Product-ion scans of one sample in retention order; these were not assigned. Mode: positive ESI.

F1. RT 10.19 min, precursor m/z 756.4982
> 87.0421,81
> 203.1281,55
> 756.4938,999

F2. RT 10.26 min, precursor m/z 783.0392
> 87.0452,999
> 88.0476,213
> 117.0936,172
> 165.0948,183
> 175.1351,124
> 200.1229,183
> 203.1297,488
> 261.1693,232
> 649.3912,132

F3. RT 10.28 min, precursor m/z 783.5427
> 87.0454,999
> 145.0851,137
> 165.0928,152
> 175.1316,147
> 200.1199,169
> 203.1279,387
> 204.1331,104
> 417.2438,165
> 781.1815,187

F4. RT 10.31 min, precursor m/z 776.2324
> 149.0444,61
> 165.0915,50
> 167.0545,64
> 223.0632,410
> 224.0647,76
> 225.0419,103
> 267.0007,58
> 281.0513,183
> 285.0105,181
> 286.0093,72
> 297.0838,104
> 299.0633,336
> 300.0604,93
> 341.0135,112
> 355.0692,999
> 356.0705,361
> 357.0655,179
> 359.0263,210
> 360.0259,93
> 361.0279,74
> 371.1026,308
> 372.1030,97
> 373.0925,84
> 429.0862,229
> 430.0886,137
> 431.0873,52
> 445.1224,84
> 503.1028,53

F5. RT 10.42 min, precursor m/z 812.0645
> 87.0447,999
> 145.0851,132
> 203.1268,340
> 261.1767,102
> 591.3720,91

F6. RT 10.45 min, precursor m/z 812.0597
> 87.0439,999
> 117.0900,189
> 175.1353,178
> 200.1224,375
> 203.1294,336
> 261.1707,193
> 812.0531,199

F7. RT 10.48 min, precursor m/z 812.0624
> 87.0438,999
> 117.0943,185
> 203.1321,301
> 812.0637,235

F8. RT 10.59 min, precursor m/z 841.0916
> 87.0438,999
> 117.0897,176
> 175.1341,291
> 203.1267,613
> 229.1431,291
> 258.1591,154

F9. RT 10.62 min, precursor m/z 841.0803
> 87.0449,999
> 145.0865,206
> 200.1213,322
> 203.1288,659
> 261.1700,220
> 841.0806,302

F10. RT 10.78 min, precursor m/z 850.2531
> 167.0555,50
> 223.0656,306
> 224.0620,83
> 225.0427,75
> 239.0965,60
> 281.0511,123
> 285.0105,175
> 297.0817,126
> 299.0627,236
> 300.0594,53
> 301.0616,54
> 341.0106,62
> 355.0699,999
> 356.0706,267
> 357.0680,195
> 358.0698,45
> 359.0302,323
> 360.0303,50
> 361.0276,79
> 371.1019,422
> 372.1028,200
> 373.1004,93
> 415.0348,74
> 429.0877,276
> 430.0926,76
> 431.0884,63
> 445.1182,127
> 446.1204,85

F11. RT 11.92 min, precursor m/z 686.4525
> 87.0448,189
> 90.9721,57
> 158.9643,107
> 162.9979,52
> 175.1282,61
> 226.9515,221
> 417.2471,52
> 670.7915,61
> 683.4448,53
> 683.9564,66
> 686.4507,999

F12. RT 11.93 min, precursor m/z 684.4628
> 87.0447,689
> 107.9679,407
> 157.1264,292
> 158.9654,640
> 216.9234,338
> 226.9534,999
> 229.1421,289
> 243.9437,351
> 341.1963,292
> 417.2484,369

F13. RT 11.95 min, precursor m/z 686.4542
> 87.0446,190
> 158.9646,168
> 175.1333,65
> 203.1275,61
> 226.9532,247
> 243.9492,54
> 671.1086,76
> 683.4448,85
> 686.4543,999

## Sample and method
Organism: Mus musculus
Mass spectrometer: maXis
Preparation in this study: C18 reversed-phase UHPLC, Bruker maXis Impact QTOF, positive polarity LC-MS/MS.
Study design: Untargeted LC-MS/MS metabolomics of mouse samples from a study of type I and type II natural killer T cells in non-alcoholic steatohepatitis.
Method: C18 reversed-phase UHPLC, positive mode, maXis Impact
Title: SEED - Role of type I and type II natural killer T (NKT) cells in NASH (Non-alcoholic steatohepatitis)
